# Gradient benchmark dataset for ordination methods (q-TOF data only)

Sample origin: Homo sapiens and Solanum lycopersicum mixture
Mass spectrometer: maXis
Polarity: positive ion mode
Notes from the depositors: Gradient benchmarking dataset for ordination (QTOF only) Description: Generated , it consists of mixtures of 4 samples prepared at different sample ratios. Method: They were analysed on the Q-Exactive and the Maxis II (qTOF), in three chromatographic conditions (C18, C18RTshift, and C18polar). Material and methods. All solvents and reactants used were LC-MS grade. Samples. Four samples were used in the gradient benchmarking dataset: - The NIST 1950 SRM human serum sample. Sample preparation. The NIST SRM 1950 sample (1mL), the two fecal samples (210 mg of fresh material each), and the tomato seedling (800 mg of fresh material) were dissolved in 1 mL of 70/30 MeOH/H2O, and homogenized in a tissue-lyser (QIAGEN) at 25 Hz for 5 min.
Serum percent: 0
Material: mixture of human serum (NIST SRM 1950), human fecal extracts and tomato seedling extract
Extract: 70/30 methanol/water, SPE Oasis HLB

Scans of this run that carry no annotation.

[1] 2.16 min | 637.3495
mz[133.0875]=4
mz[201.0544]=3
mz[343.1672]=42
mz[344.1740]=100
mz[345.1779]=19
mz[370.0919]=2
mz[469.2558]=19
mz[470.2673]=5
mz[512.2455]=8
mz[513.2418]=3
mz[514.2470]=2
mz[575.3762]=3
mz[602.0267]=9
mz[618.4023]=3

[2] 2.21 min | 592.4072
mz[140.1054]=54
mz[161.1322]=36
mz[255.2107]=100
mz[256.2126]=20
mz[273.2180]=16
mz[274.2309]=8
mz[306.1087]=37
mz[307.1126]=11
mz[435.2771]=44
mz[436.2778]=9
mz[546.3840]=7
mz[574.3710]=40
mz[575.3774]=19
mz[576.3868]=14

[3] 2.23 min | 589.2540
mz[140.1067]=31
mz[147.1159]=6
mz[161.1321]=14
mz[253.1942]=6
mz[255.2112]=26
mz[273.2188]=6
mz[284.1341]=4
mz[306.1122]=100
mz[307.1146]=18
mz[435.2704]=10
mz[546.3751]=5
mz[558.0165]=8
mz[572.3605]=6
mz[574.3798]=16

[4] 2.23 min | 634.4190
mz[140.1054]=8
mz[145.1040]=8
mz[149.0957]=39
mz[157.0977]=10
mz[159.1160]=11
mz[211.1527]=8
mz[253.1943]=41
mz[271.2052]=23
mz[433.2634]=33
mz[545.3472]=18
mz[574.3741]=100
mz[575.3787]=45
mz[576.3752]=8
mz[616.3961]=9

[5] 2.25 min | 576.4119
mz[114.0897]=12
mz[133.1023]=10
mz[147.1151]=12
mz[157.1009]=25
mz[159.1173]=10
mz[197.1336]=8
mz[251.1812]=10
mz[253.1953]=100
mz[254.1988]=21
mz[271.2066]=27
mz[433.2575]=10
mz[558.3805]=69
mz[559.3836]=25
mz[574.3762]=13

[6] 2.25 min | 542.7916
mz[112.0768]=28
mz[121.1006]=40
mz[145.0492]=37
mz[145.1039]=27
mz[157.1017]=34
mz[177.0550]=28
mz[253.1933]=83
mz[254.1993]=27
mz[271.2060]=36
mz[414.3430]=100
mz[471.7086]=29
mz[472.3410]=32
mz[509.1685]=33
mz[533.7670]=31

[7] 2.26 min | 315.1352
mz[91.0531]=8
mz[105.0688]=23
mz[106.0722]=8
mz[107.0493]=30
mz[117.0695]=11
mz[123.0432]=53
mz[133.0637]=100
mz[134.0664]=15
mz[145.0648]=45
mz[146.0663]=8
mz[159.0778]=10
mz[190.0629]=8
mz[209.0999]=10
mz[261.0919]=12

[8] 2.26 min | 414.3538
mz[107.0867]=15
mz[119.0838]=14
mz[133.1006]=18
mz[147.1167]=30
mz[148.1219]=14
mz[157.0992]=34
mz[159.1167]=25
mz[175.1125]=26
mz[253.1947]=100
mz[254.1980]=16
mz[271.2072]=70
mz[272.2141]=27
mz[396.3278]=88
mz[397.3294]=20

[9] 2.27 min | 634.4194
mz[149.0959]=15
mz[157.1005]=10
mz[163.1122]=7
mz[253.1959]=52
mz[254.1984]=11
mz[271.2068]=18
mz[433.2588]=13
mz[545.3481]=20
mz[546.3525]=7
mz[556.3633]=9
mz[574.3743]=100
mz[575.3775]=36
mz[576.3811]=8
mz[616.3848]=12

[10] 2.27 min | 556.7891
mz[131.0865]=12
mz[149.0954]=30
mz[157.1017]=17
mz[163.1120]=14
mz[253.1945]=30
mz[412.3234]=12
mz[414.3386]=14
mz[456.2000]=50
mz[456.7026]=22
mz[517.7526]=11
mz[518.2456]=15
mz[526.7563]=100
mz[527.2590]=48
mz[527.7624]=25

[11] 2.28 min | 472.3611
mz[131.0869]=13
mz[147.1144]=13
mz[149.0946]=29
mz[159.1168]=14
mz[253.1948]=54
mz[271.2047]=82
mz[272.2096]=15
mz[273.2196]=30
mz[345.1824]=12
mz[383.2951]=27
mz[394.3094]=20
mz[412.3226]=100
mz[413.3270]=16
mz[414.3370]=34

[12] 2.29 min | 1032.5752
mz[145.0489]=16
mz[163.0601]=16
mz[253.1956]=23
mz[271.2061]=11
mz[295.1030]=10
mz[325.1135]=8
mz[396.3264]=56
mz[397.3305]=17
mz[414.3373]=100
mz[415.3407]=26
mz[576.3904]=41
mz[577.3938]=14
mz[870.4850]=7
mz[900.4944]=8

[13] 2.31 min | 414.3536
mz[147.1163]=22
mz[157.1015]=33
mz[159.1170]=22
mz[161.1325]=26
mz[175.1124]=16
mz[253.1960]=100
mz[254.1993]=19
mz[255.2117]=21
mz[271.2064]=72
mz[272.2094]=13
mz[273.2211]=25
mz[396.3262]=85
mz[397.3304]=27
mz[398.3422]=24

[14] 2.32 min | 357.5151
mz[98.9770]=19
mz[117.0717]=16
mz[147.1160]=21
mz[158.9986]=16
mz[159.1169]=19
mz[170.9933]=19
mz[177.0060]=22
mz[185.1349]=23
mz[201.0075]=33
mz[219.0192]=35
mz[237.0295]=100
mz[253.1977]=15
mz[279.0403]=49
mz[345.0536]=16

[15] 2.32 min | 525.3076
mz[145.0493]=57
mz[157.1020]=39
mz[229.0514]=38
mz[253.1952]=85
mz[255.2109]=25
mz[414.3382]=100
mz[415.3441]=36
mz[416.3527]=92
mz[456.2022]=47
mz[457.2054]=29
mz[479.1368]=38
mz[518.7629]=62
mz[519.2619]=40
mz[519.7655]=39

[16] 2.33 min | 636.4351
mz[149.0959]=12
mz[161.1325]=8
mz[255.2113]=46
mz[256.2150]=9
mz[273.2221]=7
mz[435.2754]=30
mz[436.2788]=8
mz[547.3638]=17
mz[548.3674]=6
mz[558.3796]=7
mz[576.3904]=100
mz[577.3936]=36
mz[578.3973]=7
mz[618.4012]=11

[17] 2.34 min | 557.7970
mz[131.0847]=8
mz[149.0959]=16
mz[161.1326]=17
mz[163.1122]=8
mz[255.2112]=11
mz[414.3381]=7
mz[457.2078]=66
mz[457.7089]=31
mz[458.2114]=11
mz[518.7598]=12
mz[519.2567]=13
mz[527.7650]=100
mz[528.2668]=54
mz[528.7695]=21

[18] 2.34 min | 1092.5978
mz[145.0494]=8
mz[149.0953]=4
mz[163.0598]=8
mz[255.2111]=8
mz[273.2224]=10
mz[295.1035]=4
mz[325.1143]=4
mz[385.3111]=3
mz[414.3397]=3
mz[1032.5366]=100
mz[1033.5399]=54
mz[1034.5421]=18
mz[1035.5499]=4
mz[1074.5449]=4

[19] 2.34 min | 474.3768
mz[147.1150]=6
mz[149.0971]=25
mz[161.1322]=32
mz[163.1121]=11
mz[255.2117]=25
mz[256.2174]=6
mz[273.2224]=100
mz[274.2259]=21
mz[385.3119]=21
mz[386.3159]=6
mz[396.3266]=13
mz[414.3378]=77
mz[415.3399]=24
mz[456.3520]=10

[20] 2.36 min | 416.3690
mz[114.0906]=9
mz[126.1275]=10
mz[145.1009]=7
mz[147.1166]=15
mz[159.1167]=11
mz[161.1326]=94
mz[162.1364]=11
mz[173.1329]=7
mz[255.2119]=71
mz[256.2151]=13
mz[273.2224]=100
mz[274.2260]=18
mz[398.3432]=88
mz[399.3461]=25

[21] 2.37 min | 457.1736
mz[85.0280]=41
mz[97.0280]=68
mz[99.0434]=6
mz[109.0276]=19
mz[115.0381]=70
mz[127.0389]=69
mz[133.0495]=21
mz[145.0494]=100
mz[146.0523]=7
mz[163.0603]=16
mz[223.0607]=9
mz[241.0717]=12
mz[259.0834]=7
mz[295.1026]=7

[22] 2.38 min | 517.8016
mz[85.0279]=3
mz[97.0279]=6
mz[115.0378]=4
mz[127.0390]=6
mz[145.0499]=9
mz[161.1328]=8
mz[163.0607]=3
mz[255.2120]=18
mz[256.2146]=3
mz[273.2218]=8
mz[398.3434]=4
mz[416.3535]=100
mz[417.3566]=28
mz[418.3590]=4

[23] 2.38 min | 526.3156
mz[126.1270]=10
mz[145.0493]=20
mz[161.1324]=44
mz[255.2113]=33
mz[358.1728]=12
mz[416.3536]=84
mz[417.3568]=25
mz[457.2076]=84
mz[457.7086]=35
mz[462.7517]=18
mz[479.1389]=14
mz[519.7681]=100
mz[520.2678]=56
mz[520.7673]=17

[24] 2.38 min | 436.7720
mz[97.0278]=3
mz[114.0918]=2
mz[127.0394]=2
mz[145.0510]=4
mz[147.1165]=3
mz[161.1335]=9
mz[255.2118]=12
mz[273.2230]=10
mz[274.2246]=2
mz[398.3429]=7
mz[399.3398]=2
mz[416.3531]=100
mz[417.3579]=28
mz[418.3596]=6

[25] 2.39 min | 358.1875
mz[97.0283]=19
mz[147.1181]=24
mz[158.9961]=25
mz[161.1336]=83
mz[173.1325]=27
mz[177.0069]=25
mz[189.0067]=17
mz[201.0085]=39
mz[219.0188]=54
mz[237.0288]=100
mz[255.2120]=36
mz[261.0294]=26
mz[273.2206]=22
mz[279.0390]=40

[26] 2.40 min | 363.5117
mz[158.9745]=23
mz[161.1348]=54
mz[173.1324]=26
mz[174.9670]=25
mz[176.9892]=29
mz[216.9829]=25
mz[234.9907]=100
mz[235.9955]=30
mz[253.0011]=31
mz[255.2135]=33
mz[273.2212]=32
mz[277.0017]=66
mz[289.0009]=33
mz[312.9962]=23

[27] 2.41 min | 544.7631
mz[97.0276]=9
mz[145.0483]=19
mz[161.1348]=9
mz[255.2120]=24
mz[273.2229]=22
mz[275.9918]=31
mz[277.0000]=13
mz[289.0015]=10
mz[378.0226]=17
mz[414.3398]=19
mz[416.3537]=100
mz[417.3564]=28
mz[435.2747]=9
mz[474.3604]=12

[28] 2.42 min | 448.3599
mz[128.0696]=4
mz[147.1177]=7
mz[159.1178]=5
mz[161.1321]=13
mz[162.1361]=4
mz[255.2131]=16
mz[273.2234]=37
mz[274.2259]=10
mz[383.2917]=10
mz[412.3208]=4
mz[416.3505]=5
mz[430.3315]=100
mz[431.3357]=26
mz[432.3410]=7

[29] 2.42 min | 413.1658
mz[107.0486]=16
mz[107.0853]=9
mz[135.1133]=9
mz[145.1002]=14
mz[147.1159]=15
mz[159.1173]=15
mz[161.1324]=100
mz[173.1344]=9
mz[255.2117]=75
mz[271.2065]=13
mz[273.2223]=94
mz[367.1476]=49
mz[368.1504]=18
mz[398.3423]=70

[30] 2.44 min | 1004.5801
mz[97.0284]=22
mz[115.0383]=20
mz[144.1376]=16
mz[145.0491]=28
mz[255.2131]=47
mz[273.2235]=43
mz[295.1050]=22
mz[398.3423]=44
mz[416.3538]=100
mz[417.3602]=39
mz[435.2722]=18
mz[578.4029]=26
mz[986.5363]=25
mz[1002.5325]=27

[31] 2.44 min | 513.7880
mz[115.0365]=18
mz[124.1112]=30
mz[126.1276]=21
mz[133.1019]=18
mz[147.1159]=23
mz[161.1329]=100
mz[255.2115]=36
mz[416.3556]=80
mz[417.3542]=22
mz[442.1967]=34
mz[442.7021]=17
mz[449.1233]=30
mz[504.7657]=31
mz[505.2585]=22

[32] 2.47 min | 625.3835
mz[344.1739]=4
mz[393.9723]=3
mz[413.9790]=3
mz[455.9881]=3
mz[468.2510]=9
mz[469.2540]=2
mz[475.9969]=3
mz[477.9914]=6
mz[540.0074]=15
mz[541.0110]=5
mz[558.0179]=5
mz[593.3351]=4
mz[622.0309]=100
mz[623.0338]=32

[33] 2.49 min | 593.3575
mz[255.2112]=2
mz[271.1426]=1
mz[273.2217]=2
mz[285.1602]=2
mz[325.1508]=1
mz[343.1659]=57
mz[344.1733]=100
mz[345.1773]=21
mz[346.1867]=3
mz[468.2494]=18
mz[469.2571]=16
mz[470.2611]=5
mz[590.4044]=6
mz[591.4089]=5

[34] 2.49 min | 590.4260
mz[253.1960]=1
mz[271.1485]=1
mz[299.1819]=2
mz[301.1575]=2
mz[325.1537]=1
mz[343.1667]=51
mz[344.1740]=100
mz[345.1773]=6
mz[466.2388]=2
mz[468.2520]=18
mz[469.2600]=14
mz[470.2659]=3
mz[572.3930]=2
mz[573.4059]=1

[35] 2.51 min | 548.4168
mz[114.0892]=15
mz[147.1160]=31
mz[148.1240]=8
mz[159.1182]=21
mz[161.1323]=23
mz[173.1345]=12
mz[251.0955]=9
mz[255.2110]=100
mz[256.2104]=22
mz[273.2192]=9
mz[405.2685]=17
mz[494.0095]=11
mz[530.3809]=63
mz[531.3872]=13

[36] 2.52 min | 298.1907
mz[126.0915]=33
mz[152.0699]=34
mz[166.0880]=70
mz[178.0872]=36
mz[180.1024]=43
mz[211.1230]=38
mz[212.1308]=37
mz[213.1389]=51
mz[225.1401]=43
mz[226.1453]=21
mz[271.1450]=40
mz[272.1518]=42
mz[285.1603]=100
mz[286.1652]=25

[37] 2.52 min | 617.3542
mz[148.0743]=26
mz[190.0833]=39
mz[202.0847]=75
mz[281.1632]=11
mz[315.1700]=46
mz[327.1693]=40
mz[367.1625]=34
mz[448.2549]=11
mz[470.2673]=10
mz[492.2492]=100
mz[493.2524]=37
mz[494.2557]=9
mz[540.0143]=14
mz[595.3477]=10

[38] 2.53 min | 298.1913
mz[124.0742]=22
mz[126.0903]=29
mz[152.0704]=40
mz[166.0854]=87
mz[178.0864]=24
mz[180.1027]=22
mz[211.1234]=39
mz[212.1297]=40
mz[213.1384]=40
mz[225.1395]=51
mz[271.1413]=22
mz[272.1542]=31
mz[285.1599]=100
mz[286.1671]=28

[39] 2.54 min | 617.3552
mz[148.0753]=17
mz[190.0859]=35
mz[202.0842]=94
mz[281.1601]=17
mz[313.1488]=9
mz[315.1667]=33
mz[327.1664]=28
mz[367.1632]=40
mz[455.9893]=9
mz[477.9913]=18
mz[492.2486]=100
mz[493.2523]=29
mz[494.2534]=9
mz[540.0030]=30

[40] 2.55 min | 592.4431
mz[126.0906]=2
mz[166.0865]=5
mz[180.1019]=3
mz[255.2124]=3
mz[299.1419]=3
mz[300.1820]=3
mz[303.1730]=2
mz[344.1740]=8
mz[345.1820]=70
mz[346.1838]=5
mz[466.2361]=5
mz[470.2660]=100
mz[471.2704]=10
mz[574.4089]=5

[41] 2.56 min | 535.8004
mz[127.0374]=44
mz[138.1275]=39
mz[140.1442]=32
mz[145.0490]=37
mz[161.1325]=57
mz[255.2087]=47
mz[256.2117]=28
mz[430.3622]=100
mz[431.3701]=43
mz[457.2004]=32
mz[479.1298]=61
mz[526.7780]=30
mz[527.2661]=30
mz[527.7768]=27

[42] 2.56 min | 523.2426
mz[107.0493]=28
mz[123.1184]=6
mz[188.0722]=16
mz[213.0935]=7
mz[236.1082]=36
mz[237.1148]=6
mz[252.1019]=8
mz[271.1459]=6
mz[272.1527]=30
mz[294.1115]=100
mz[295.1142]=27
mz[400.1576]=33
mz[401.1592]=6
mz[430.3650]=22

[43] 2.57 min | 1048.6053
mz[115.0373]=80
mz[133.0493]=62
mz[145.0513]=58
mz[163.0612]=64
mz[199.0959]=55
mz[255.2074]=81
mz[417.3586]=58
mz[430.3445]=92
mz[431.3629]=60
mz[576.4173]=61
mz[592.4183]=54
mz[622.0297]=100
mz[657.7373]=49
mz[834.0065]=49

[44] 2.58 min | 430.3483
mz[107.0844]=6
mz[121.1003]=6
mz[128.0706]=100
mz[133.1002]=6
mz[140.1052]=7
mz[145.1011]=6
mz[147.1168]=14
mz[161.1307]=23
mz[187.1473]=6
mz[255.2108]=30
mz[273.2211]=27
mz[274.2281]=7
mz[412.3161]=8
mz[412.3618]=9

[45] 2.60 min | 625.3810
mz[344.1746]=2
mz[393.9724]=4
mz[413.9797]=2
mz[415.9763]=2
mz[455.9889]=3
mz[468.2510]=5
mz[475.9948]=3
mz[477.9919]=6
mz[540.0078]=14
mz[541.0125]=4
mz[558.0161]=4
mz[593.3325]=4
mz[622.0302]=100
mz[623.0333]=31

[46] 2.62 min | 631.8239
mz[161.1324]=29
mz[175.0382]=32
mz[177.0570]=16
mz[207.0666]=100
mz[208.0702]=17
mz[247.1132]=8
mz[255.2115]=12
mz[325.0990]=8
mz[369.1349]=9
mz[416.3445]=22
mz[417.3545]=26
mz[578.4008]=12
mz[579.4105]=9
mz[622.7991]=12

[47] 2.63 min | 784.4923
mz[161.1319]=7
mz[175.0385]=13
mz[177.0539]=8
mz[207.0661]=100
mz[208.0680]=16
mz[255.2121]=26
mz[256.2137]=10
mz[325.1070]=22
mz[351.0903]=16
mz[369.1247]=16
mz[462.1964]=19
mz[463.1966]=8
mz[641.3278]=13
mz[766.4325]=8

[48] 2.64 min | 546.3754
mz[110.0705]=25
mz[156.0769]=100
mz[157.0804]=4
mz[213.1620]=3
mz[229.1574]=5
mz[319.2441]=3
mz[337.2556]=11
mz[446.3173]=6
mz[492.3220]=35
mz[493.3251]=11
mz[510.3352]=34
mz[511.3398]=15
mz[528.3430]=26
mz[529.3461]=10

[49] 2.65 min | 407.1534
mz[230.0407]=3
mz[258.0324]=20
mz[259.0344]=3
mz[260.0289]=7
mz[286.0275]=100
mz[287.0298]=15
mz[288.0271]=26
mz[314.0615]=1
mz[318.0522]=16
mz[319.0521]=3
mz[320.0503]=5
mz[346.0847]=1
mz[362.0798]=2
mz[364.0935]=4

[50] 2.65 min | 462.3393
mz[119.0844]=9
mz[126.1290]=11
mz[195.1242]=9
mz[237.1634]=19
mz[255.1716]=12
mz[256.1848]=10
mz[273.1836]=100
mz[274.1886]=9
mz[281.1801]=10
mz[283.1710]=10
mz[301.1801]=67
mz[302.1883]=12
mz[444.3087]=81
mz[445.3159]=24

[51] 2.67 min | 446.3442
mz[100.0747]=5
mz[128.0697]=8
mz[156.1028]=7
mz[157.1004]=3
mz[161.1329]=7
mz[255.2116]=6
mz[271.2069]=11
mz[273.2205]=6
mz[287.2023]=4
mz[325.1562]=8
mz[428.3164]=100
mz[429.3195]=22
mz[430.3348]=31
mz[431.3344]=11

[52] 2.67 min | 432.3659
mz[149.0940]=11
mz[159.1176]=11
mz[161.1331]=52
mz[163.1168]=15
mz[173.1371]=8
mz[253.1978]=10
mz[255.2063]=31
mz[273.2249]=60
mz[274.2271]=11
mz[289.2178]=18
mz[412.3256]=10
mz[414.3360]=100
mz[415.3417]=24
mz[430.3345]=35

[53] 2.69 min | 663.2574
mz[120.0472]=24
mz[120.0781]=23
mz[133.0527]=24
mz[177.0529]=32
mz[207.0667]=44
mz[243.1113]=25
mz[287.0477]=32
mz[337.1057]=27
mz[393.9747]=31
mz[400.2322]=31
mz[463.1062]=32
mz[602.0204]=65
mz[622.0323]=100
mz[659.9757]=24

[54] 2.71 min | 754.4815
mz[114.0900]=14
mz[136.0792]=6
mz[147.1181]=10
mz[177.0550]=100
mz[227.0955]=6
mz[251.0906]=10
mz[254.1004]=7
mz[255.2090]=15
mz[313.1345]=7
mz[339.1070]=16
mz[540.0088]=6
mz[602.0422]=7
mz[736.4408]=16
mz[752.3100]=7

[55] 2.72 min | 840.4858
mz[151.0704]=64
mz[167.0697]=64
mz[177.0550]=99
mz[181.0466]=100
mz[211.0791]=88
mz[272.1247]=71
mz[321.0999]=66
mz[339.0632]=65
mz[439.1307]=66
mz[465.1311]=62
mz[536.2339]=62
mz[601.3137]=63
mz[610.9870]=62
mz[664.2147]=65

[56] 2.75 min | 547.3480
mz[164.0678]=5
mz[225.1410]=4
mz[271.1481]=8
mz[272.1530]=28
mz[273.1597]=5
mz[297.1594]=37
mz[298.1678]=100
mz[299.1729]=21
mz[300.1713]=5
mz[422.1928]=4
mz[422.2443]=64
mz[423.2510]=22
mz[424.2535]=3
mz[426.3672]=3

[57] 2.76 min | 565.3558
mz[201.0581]=9
mz[255.1520]=22
mz[287.1749]=16
mz[299.1753]=10
mz[300.1852]=27
mz[315.1684]=100
mz[316.1761]=27
mz[412.2573]=29
mz[422.2445]=71
mz[423.2439]=27
mz[440.2602]=20
mz[441.2639]=13
mz[442.2667]=13
mz[547.3301]=19

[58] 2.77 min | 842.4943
mz[127.0427]=57
mz[147.0405]=100
mz[179.0861]=63
mz[201.0593]=74
mz[265.0619]=60
mz[327.1254]=59
mz[430.2012]=72
mz[474.1860]=67
mz[479.6957]=59
mz[622.0144]=93

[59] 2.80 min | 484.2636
mz[145.1010]=4
mz[180.1044]=5
mz[194.0770]=5
mz[271.1420]=15
mz[272.1500]=4
mz[299.1420]=13
mz[329.1439]=6
mz[331.1680]=36
mz[332.1668]=10
mz[333.1645]=4
mz[341.1519]=4
mz[359.1601]=100
mz[360.1625]=13
mz[382.3441]=4

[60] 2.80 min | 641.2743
mz[201.0546]=14
mz[265.0862]=9
mz[293.0802]=26
mz[294.0824]=5
mz[307.0971]=32
mz[308.0992]=7
mz[323.0914]=7
mz[325.1078]=100
mz[326.1129]=20
mz[351.0865]=68
mz[352.0907]=11
mz[380.1128]=9
mz[460.1741]=6
mz[462.1915]=11

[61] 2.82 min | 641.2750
mz[121.0642]=10
mz[201.0531]=13
mz[265.0870]=12
mz[293.0830]=25
mz[307.0984]=43
mz[308.1011]=8
mz[323.0938]=8
mz[325.1075]=100
mz[326.1107]=20
mz[351.0864]=71
mz[352.0909]=14
mz[380.1136]=7
mz[462.1892]=9
mz[602.0244]=7

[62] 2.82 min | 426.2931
mz[121.0621]=6
mz[122.0974]=9
mz[137.0551]=3
mz[166.0822]=3
mz[180.0997]=3
mz[231.0670]=3
mz[272.1569]=8
mz[284.1588]=3
mz[286.1677]=7
mz[300.1826]=16
mz[301.1917]=100
mz[302.1945]=13
mz[303.1918]=3
mz[424.2481]=3

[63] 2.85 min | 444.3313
mz[100.0746]=6
mz[145.1021]=4
mz[149.1340]=4
mz[150.0965]=3
mz[156.1023]=8
mz[161.1018]=4
mz[161.1300]=16
mz[271.2058]=48
mz[272.2121]=7
mz[287.2051]=6
mz[381.2831]=19
mz[411.2859]=4
mz[428.3159]=100
mz[429.3180]=13

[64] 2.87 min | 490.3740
mz[135.0809]=27
mz[147.0820]=11
mz[149.0952]=14
mz[159.1187]=5
mz[161.1318]=25
mz[255.2107]=28
mz[256.2142]=7
mz[273.2211]=100
mz[274.2267]=17
mz[383.2947]=13
mz[395.2947]=11
mz[412.3224]=34
mz[413.3239]=8
mz[443.3168]=20

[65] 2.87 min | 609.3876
mz[163.1111]=6
mz[166.0786]=4
mz[180.1024]=23
mz[181.0531]=4
mz[277.0986]=6
mz[357.1856]=8
mz[358.1993]=4
mz[359.1533]=7
mz[359.1997]=44
mz[360.1929]=15
mz[482.1530]=4
mz[484.2090]=5
mz[484.2819]=100
mz[485.2822]=26

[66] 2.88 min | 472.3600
mz[107.0861]=9
mz[135.0792]=21
mz[147.0820]=11
mz[149.0972]=24
mz[159.1199]=9
mz[161.1322]=42
mz[255.2108]=58
mz[256.2155]=13
mz[273.2219]=100
mz[274.2278]=21
mz[383.2973]=21
mz[395.2923]=9
mz[412.3242]=31
mz[443.3184]=9

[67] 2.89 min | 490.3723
mz[135.0798]=29
mz[147.0799]=14
mz[147.1160]=9
mz[149.0956]=14
mz[161.1319]=38
mz[255.2113]=30
mz[256.2140]=9
mz[273.2215]=100
mz[274.2245]=18
mz[383.2940]=9
mz[395.2945]=7
mz[412.3218]=26
mz[413.3230]=8
mz[443.3145]=15

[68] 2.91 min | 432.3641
mz[112.0751]=11
mz[124.1115]=2
mz[147.1176]=1
mz[161.1328]=6
mz[255.2121]=6
mz[271.2072]=3
mz[273.2222]=7
mz[274.2245]=2
mz[396.3282]=2
mz[412.3218]=4
mz[414.3379]=100
mz[415.3400]=26
mz[416.3491]=3
mz[430.3363]=1

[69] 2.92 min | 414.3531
mz[112.0734]=22
mz[118.0761]=22
mz[123.0418]=22
mz[133.1029]=19
mz[161.1341]=100
mz[185.1317]=18
mz[199.1562]=17
mz[215.1728]=18
mz[255.2089]=71
mz[267.1407]=18
mz[273.2251]=26
mz[287.1254]=21
mz[396.3179]=27
mz[398.3417]=74

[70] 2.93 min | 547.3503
mz[166.0831]=3
mz[180.1010]=4
mz[298.1747]=2
mz[299.1765]=100
mz[300.1817]=24
mz[301.1476]=2
mz[301.1912]=47
mz[302.1950]=6
mz[422.2393]=5
mz[423.2510]=7
mz[424.2588]=47
mz[425.2630]=10
mz[426.2732]=34
mz[427.2812]=7

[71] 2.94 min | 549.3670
mz[124.0742]=3
mz[136.1108]=3
mz[166.0866]=5
mz[180.1025]=4
mz[299.1760]=29
mz[300.1812]=17
mz[301.1912]=100
mz[302.1949]=19
mz[303.2003]=3
mz[424.2599]=96
mz[425.2623]=26
mz[426.2745]=82
mz[427.2778]=23
mz[428.2820]=3

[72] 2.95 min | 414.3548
mz[98.0969]=15
mz[112.0749]=100
mz[124.1096]=17
mz[147.1173]=12
mz[159.1166]=16
mz[161.1328]=46
mz[163.1092]=9
mz[189.1667]=13
mz[253.1967]=8
mz[255.2106]=24
mz[273.2207]=54
mz[288.1191]=7
mz[396.3282]=12
mz[398.3395]=10

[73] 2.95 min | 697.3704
mz[104.0551]=17
mz[149.0980]=17
mz[177.0579]=32
mz[178.0584]=22
mz[192.0582]=18
mz[205.1616]=21
mz[207.0753]=17
mz[255.2156]=28
mz[285.1785]=22
mz[469.2049]=100
mz[470.2233]=29
mz[576.3906]=57
mz[622.0317]=24
mz[695.3261]=21

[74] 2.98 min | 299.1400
mz[103.0558]=11
mz[105.0690]=22
mz[107.0476]=100
mz[108.0503]=14
mz[115.0554]=6
mz[121.0622]=9
mz[133.0630]=52
mz[134.0668]=6
mz[141.0634]=7
mz[145.0641]=31
mz[146.0598]=7
mz[159.0797]=6
mz[220.0884]=7
mz[245.0970]=14

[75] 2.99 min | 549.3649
mz[227.1545]=2
mz[285.1594]=1
mz[299.1758]=47
mz[300.1832]=100
mz[301.1868]=19
mz[302.1902]=2
mz[424.2597]=10
mz[425.2665]=18
mz[426.2712]=5

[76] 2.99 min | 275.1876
mz[110.0599]=19
mz[136.0749]=20
mz[164.0723]=21
mz[197.1036]=20
mz[198.1148]=26
mz[211.1262]=28
mz[212.1315]=18
mz[224.1269]=19
mz[225.1392]=56
mz[226.1446]=35
mz[227.1545]=46
mz[239.1561]=18
mz[240.1610]=35
mz[241.1705]=100

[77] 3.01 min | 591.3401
mz[273.1245]=1
mz[299.1402]=44
mz[300.1430]=8
mz[301.1499]=2
mz[406.2140]=3
mz[448.2222]=1
mz[464.2198]=3
mz[465.2253]=2
mz[466.2344]=100
mz[467.2377]=31
mz[468.2408]=5

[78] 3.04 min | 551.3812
mz[122.0950]=2
mz[126.0902]=2
mz[136.1108]=2
mz[166.0856]=2
mz[180.1009]=2
mz[299.1757]=6
mz[300.1835]=12
mz[301.1913]=60
mz[302.1946]=11
mz[303.1932]=1
mz[426.2751]=100
mz[427.2782]=28
mz[428.2823]=4
mz[549.3471]=1

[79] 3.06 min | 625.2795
mz[325.1078]=7
mz[331.9550]=2
mz[351.0873]=4
mz[393.9727]=5
mz[413.9788]=3
mz[415.9735]=3
mz[455.9866]=3
mz[475.9954]=4
mz[477.9897]=7
mz[540.0058]=16
mz[541.0095]=4
mz[558.0185]=5
mz[622.0290]=100
mz[623.0313]=31

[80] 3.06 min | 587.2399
mz[155.0722]=11
mz[173.1341]=13
mz[191.0668]=14
mz[273.1299]=10
mz[299.1402]=41
mz[347.1924]=10
mz[413.9709]=10
mz[420.2245]=14
mz[462.2061]=18
mz[463.2177]=10
mz[464.2154]=18
mz[465.2079]=20
mz[466.2330]=100
mz[558.0157]=59

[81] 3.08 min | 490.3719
mz[121.0640]=7
mz[161.0962]=6
mz[161.1322]=20
mz[165.0909]=6
mz[255.2110]=20
mz[273.2215]=56
mz[274.2248]=11
mz[383.2942]=31
mz[384.2982]=9
mz[412.3212]=35
mz[413.3231]=10
mz[430.3316]=100
mz[431.3350]=29
mz[472.3422]=15

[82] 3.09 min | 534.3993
mz[121.0625]=6
mz[161.1316]=8
mz[165.0916]=9
mz[255.2084]=9
mz[281.2243]=12
mz[299.2389]=42
mz[300.2406]=9
mz[317.2488]=22
mz[427.3227]=26
mz[456.3462]=31
mz[457.3493]=9
mz[474.3588]=100
mz[475.3654]=27
mz[516.3679]=18

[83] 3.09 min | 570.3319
mz[121.0643]=8
mz[161.1347]=19
mz[255.2104]=16
mz[273.2216]=44
mz[278.1904]=13
mz[383.2949]=22
mz[412.3210]=33
mz[413.3327]=12
mz[430.3317]=100
mz[431.3368]=24
mz[472.3454]=10
mz[490.3559]=31
mz[491.3579]=12
mz[510.2900]=17

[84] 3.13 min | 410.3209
mz[121.0629]=40
mz[147.1132]=53
mz[149.1350]=59
mz[195.0937]=46
mz[208.0677]=44
mz[233.0903]=36
mz[240.0641]=41
mz[269.1889]=100
mz[270.1926]=50
mz[271.2038]=53
mz[334.0861]=40
mz[339.2215]=49
mz[351.1330]=37
mz[357.2368]=38

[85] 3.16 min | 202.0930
mz[91.0520]=3
mz[103.0538]=24
mz[115.0529]=29
mz[116.0572]=4
mz[117.0404]=2
mz[117.0691]=39
mz[118.0748]=7
mz[126.0501]=3
mz[127.0542]=22
mz[144.0563]=4
mz[145.0647]=100
mz[146.0668]=21
mz[155.0601]=73
mz[156.0631]=8

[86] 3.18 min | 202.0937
mz[91.0532]=6
mz[103.0524]=23
mz[104.0540]=2
mz[115.0538]=22
mz[117.0691]=51
mz[118.0721]=7
mz[127.0529]=24
mz[128.0570]=3
mz[131.0482]=2
mz[144.0569]=3
mz[145.0642]=100
mz[146.0677]=10
mz[155.0601]=67
mz[156.0646]=8

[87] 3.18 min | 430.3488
mz[112.0747]=33
mz[119.0848]=2
mz[124.1129]=8
mz[147.1163]=2
mz[161.1330]=12
mz[255.2144]=3
mz[271.2063]=11
mz[272.2092]=4
mz[394.3112]=3
mz[412.2579]=4
mz[412.3210]=100
mz[413.3246]=28
mz[414.3350]=28
mz[415.3387]=7

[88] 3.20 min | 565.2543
mz[121.0635]=13
mz[147.0433]=6
mz[171.0450]=6
mz[219.0805]=10
mz[223.0772]=4
mz[237.0907]=9
mz[247.0764]=30
mz[248.0793]=7
mz[263.0703]=19
mz[265.0864]=100
mz[266.0889]=17
mz[291.0647]=51
mz[292.0685]=9
mz[402.1706]=11

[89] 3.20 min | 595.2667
mz[121.0661]=13
mz[147.0441]=14
mz[161.0592]=14
mz[164.0704]=8
mz[175.0424]=8
mz[180.1024]=12
mz[263.0731]=15
mz[267.1006]=20
mz[277.0844]=25
mz[293.0755]=12
mz[295.0970]=100
mz[296.0977]=31
mz[321.0773]=40
mz[432.1830]=12

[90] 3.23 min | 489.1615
mz[119.0833]=10
mz[121.0636]=11
mz[161.1306]=26
mz[271.2044]=80
mz[272.2084]=15
mz[273.2179]=9
mz[381.2769]=38
mz[382.2821]=13
mz[410.3068]=34
mz[411.3040]=12
mz[428.3166]=100
mz[429.3196]=26
mz[430.3264]=26
mz[470.3221]=17

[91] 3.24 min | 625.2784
mz[201.0544]=7
mz[265.0869]=6
mz[293.0812]=13
mz[307.0966]=20
mz[325.1069]=55
mz[326.1108]=11
mz[351.0867]=32
mz[352.0903]=7
mz[462.1899]=7
mz[477.9904]=6
mz[540.0062]=15
mz[558.0172]=5
mz[622.0287]=100
mz[623.0320]=33
